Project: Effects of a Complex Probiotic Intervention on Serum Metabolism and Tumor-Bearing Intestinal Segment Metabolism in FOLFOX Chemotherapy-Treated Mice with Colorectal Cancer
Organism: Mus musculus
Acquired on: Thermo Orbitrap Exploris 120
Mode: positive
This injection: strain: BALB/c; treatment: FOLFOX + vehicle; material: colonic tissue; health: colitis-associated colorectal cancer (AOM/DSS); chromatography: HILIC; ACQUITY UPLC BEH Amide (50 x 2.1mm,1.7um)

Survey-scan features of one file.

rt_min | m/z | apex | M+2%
2.57 | 437.209 | 2.8e5 | -
2.58 | 222.183 | 1.0e6 | -
2.61 | 390.246 | 2.2e5 | -
2.62 | 394.115 | 1.5e6 | -
2.62 | 243.183 | 1.2e6 | -
2.62 | 240.109 | 9.5e5 | -
2.62 | 205.045 | 8.4e5 | -
2.62 | 468.205 | 5.9e5 | -
2.62 | 411.050 | 5.8e5 | -
2.62 | 342.170 | 5.7e5 | -
2.62 | 378.137 | 5.7e5 | -
2.62 | 427.024 | 4.9e5 | -
2.62 | 326.193 | 4.9e5 | -
2.62 | 162.076 | 4.6e5 | -
2.62 | 345.187 | 3.4e5 | -
2.62 | 262.091 | 3.3e5 | -
2.62 | 482.405 | 2.2e5 | -
2.63 | 255.119 | 1.1e6 | -
2.63 | 307.122 | 4.8e5 | -
2.63 | 214.093 | 4.6e5 | -
2.63 | 327.120 | 3.8e5 | -
2.63 | 232.103 | 3.3e5 | -
2.63 | 132.096 | 3.1e5 | -
2.63 | 416.095 | 2.8e5 | -
2.64 | 104.114 | 9.9e5 | -
2.64 | 221.018 | 5.4e5 | -
2.64 | 147.118 | 2.5e5 | -
2.64 | 293.079 | 2.1e5 | -
2.65 | 148.114 | 1.2e6 | -
2.65 | 277.101 | 2.2e5 | -
2.66 | 236.074 | 5.9e5 | -
2.66 | 213.064 | 3.2e5 | -
2.66 | 294.145 | 2.7e5 | -
2.68 | 260.197 | 5.6e5 | -
2.68 | 179.005 | 3.4e5 | -
2.68 | 173.140 | 2.8e5 | -
2.68 | 399.272 | 2.6e5 | -
2.69 | 247.111 | 5.5e5 | -
2.69 | 182.075 | 3.0e5 | -
2.70 | 279.134 | 6.6e5 | -
2.70 | 151.057 | 2.9e5 | -
2.70 | 253.118 | 2.9e5 | -
2.71 | 191.081 | 1.7e6 | -
2.71 | 337.056 | 1.6e6 | -
2.71 | 321.079 | 1.5e6 | 18
2.71 | 166.051 | 1.1e6 | -
2.71 | 248.026 | 1.1e6 | -
2.71 | 470.130 | 9.5e5 | -
2.71 | 229.032 | 8.3e5 | -
2.71 | 162.055 | 8.2e5 | -
2.71 | 158.067 | 7.2e5 | -
2.71 | 184.003 | 7.2e5 | -
2.71 | 322.055 | 7.0e5 | -
2.71 | 343.061 | 6.7e5 | -
2.71 | 176.139 | 6.2e5 | -
2.71 | 307.044 | 5.3e5 | -
2.71 | 180.049 | 5.1e5 | -
2.71 | 196.023 | 4.4e5 | -
2.71 | 199.101 | 4.0e5 | -
2.71 | 217.064 | 3.8e5 | -
2.71 | 290.150 | 3.7e5 | -
2.71 | 235.023 | 3.1e5 | -
2.71 | 306.214 | 3.1e5 | -
2.71 | 291.070 | 3.1e5 | -
2.71 | 220.108 | 2.9e5 | -
2.71 | 355.029 | 2.8e5 | -
2.71 | 201.160 | 2.6e5 | -
2.71 | 412.071 | 2.5e5 | -
2.71 | 320.074 | 2.4e5 | -
2.71 | 231.080 | 2.3e5 | -
2.71 | 303.122 | 2.3e5 | -
2.71 | 420.090 | 2.3e5 | -
2.71 | 285.982 | 2.3e5 | -
2.72 | 232.049 | 2.4e6 | 16
2.72 | 70.065 | 2.2e6 | -
2.72 | 138.055 | 2.1e6 | -
2.72 | 175.119 | 1.4e6 | -
2.72 | 219.137 | 1.2e6 | -
2.72 | 254.031 | 1.1e6 | 16
2.72 | 240.120 | 9.2e5 | -
2.72 | 345.250 | 7.6e5 | -
2.72 | 102.055 | 6.6e5 | -
2.72 | 194.022 | 6.5e5 | -
2.72 | 359.037 | 5.3e5 | -
2.72 | 117.048 | 4.6e5 | -
2.72 | 263.074 | 4.3e5 | -
2.72 | 159.065 | 4.2e5 | -
2.72 | 265.999 | 4.0e5 | -
2.72 | 89.071 | 4.0e5 | -
2.72 | 270.058 | 3.4e5 | -
2.72 | 85.030 | 3.3e5 | -
2.72 | 256.095 | 3.1e5 | -
2.72 | 257.005 | 3.0e5 | -
2.72 | 356.027 | 2.9e5 | -
2.72 | 279.091 | 2.8e5 | -
2.72 | 444.014 | 2.5e5 | -
2.72 | 314.009 | 2.5e5 | -
2.72 | 1089.174 | 2.4e5 | -
2.72 | 261.039 | 2.3e5 | -
2.72 | 213.054 | 2.2e5 | -
2.72 | 395.229 | 2.2e5 | -
2.72 | 111.016 | 2.2e5 | -
2.72 | 330.202 | 2.2e5 | -
2.73 | 260.160 | 2.3e6 | -
2.73 | 247.176 | 1.5e6 | -
2.73 | 167.048 | 1.5e6 | -
2.73 | 158.012 | 8.1e5 | -
2.73 | 286.107 | 4.5e5 | -
2.73 | 85.028 | 3.6e5 | -
2.73 | 298.116 | 3.4e5 | -
2.73 | 157.083 | 3.0e5 | -
2.74 | 89.035 | 2.2e6 | -
2.74 | 189.123 | 2.1e6 | -
2.74 | 199.001 | 2.1e6 | 37
2.74 | 142.035 | 1.4e6 | -
2.74 | 175.108 | 1.1e6 | -
2.74 | 112.050 | 7.2e5 | -
2.74 | 269.113 | 5.3e5 | -
2.74 | 98.975 | 4.6e5 | -
2.74 | 88.112 | 4.5e5 | -
2.74 | 150.052 | 4.2e5 | -
2.74 | 144.113 | 3.1e5 | -
2.74 | 88.087 | 3.1e5 | -
2.74 | 128.082 | 3.0e5 | -
2.74 | 102.128 | 2.8e5 | -
2.74 | 103.123 | 2.8e5 | -
2.74 | 104.992 | 2.6e5 | -
2.74 | 245.150 | 2.4e5 | -
2.75 | 124.024 | 1.9e6 | -
2.75 | 74.096 | 1.2e6 | -
2.75 | 199.999 | 1.1e6 | -
2.75 | 145.108 | 9.8e5 | -
2.75 | 200.023 | 8.7e5 | -
2.75 | 184.046 | 6.2e5 | -
2.75 | 122.081 | 4.6e5 | -
2.75 | 136.062 | 4.4e5 | -
2.75 | 158.973 | 3.1e5 | -
2.75 | 157.975 | 3.0e5 | -
2.75 | 191.105 | 2.6e5 | -
2.75 | 105.113 | 2.6e5 | -
2.75 | 138.041 | 2.5e5 | -
2.75 | 228.098 | 2.3e5 | -
2.77 | 146.165 | 3.1e6 | -
2.77 | 189.018 | 1.1e6 | -
2.77 | 205.118 | 9.5e5 | -
2.77 | 331.234 | 8.4e5 | -
2.77 | 89.107 | 6.5e5 | -
2.77 | 130.050 | 6.0e5 | -
2.77 | 142.134 | 5.6e5 | -
2.77 | 111.055 | 4.2e5 | -
2.77 | 125.107 | 3.2e5 | -
2.77 | 84.044 | 2.9e5 | -
2.77 | 129.102 | 2.7e5 | -
2.77 | 156.149 | 2.4e5 | -
2.77 | 292.075 | 2.2e5 | -
2.78 | 168.090 | 2.3e6 | -
2.78 | 303.145 | 1.0e6 | -
2.78 | 230.044 | 9.5e5 | -
2.78 | 236.131 | 4.0e5 | -
2.78 | 117.102 | 3.7e5 | -
2.78 | 163.050 | 2.6e5 | -
2.78 | 775.131 | 2.2e5 | -
2.79 | 246.133 | 2.2e6 | -
2.79 | 171.076 | 2.1e6 | -
2.79 | 134.117 | 7.9e5 | -
2.79 | 574.558 | 7.0e5 | -
2.79 | 707.562 | 4.1e5 | -
2.79 | 342.156 | 2.8e5 | -
2.79 | 237.098 | 2.6e5 | -
2.79 | 461.254 | 2.5e5 | -
2.79 | 157.097 | 2.2e5 | -
2.79 | 389.033 | 2.2e5 | -
2.80 | 768.121 | 2.8e6 | 24
2.80 | 893.136 | 2.6e6 | 36
2.80 | 697.101 | 2.4e6 | -
2.80 | 127.021 | 1.8e6 | -
2.80 | 830.629 | 1.8e6 | 22
2.80 | 246.145 | 1.8e6 | -
2.80 | 822.115 | 1.7e6 | 23
2.80 | 1143.166 | 1.7e6 | 50
2.80 | 148.004 | 1.7e6 | -
2.80 | 108.011 | 1.6e6 | -
2.80 | 228.109 | 1.6e6 | -
2.80 | 698.100 | 1.4e6 | -
2.80 | 884.623 | 1.4e6 | 32
2.80 | 955.643 | 1.3e6 | 35
2.80 | 831.130 | 9.0e5 | -
2.80 | 163.978 | 8.3e5 | -
2.80 | 1080.658 | 8.0e5 | -
2.80 | 768.623 | 7.7e5 | -
2.80 | 947.130 | 7.7e5 | -
2.80 | 643.107 | 7.5e5 | -
2.80 | 688.587 | 7.4e5 | -
2.80 | 705.614 | 7.2e5 | -
2.80 | 393.078 | 7.1e5 | -
2.80 | 630.073 | 6.9e5 | -
2.80 | 813.602 | 6.7e5 | -
2.80 | 505.058 | 6.3e5 | -
2.80 | 893.637 | 6.2e5 | -
2.80 | 822.616 | 6.2e5 | -
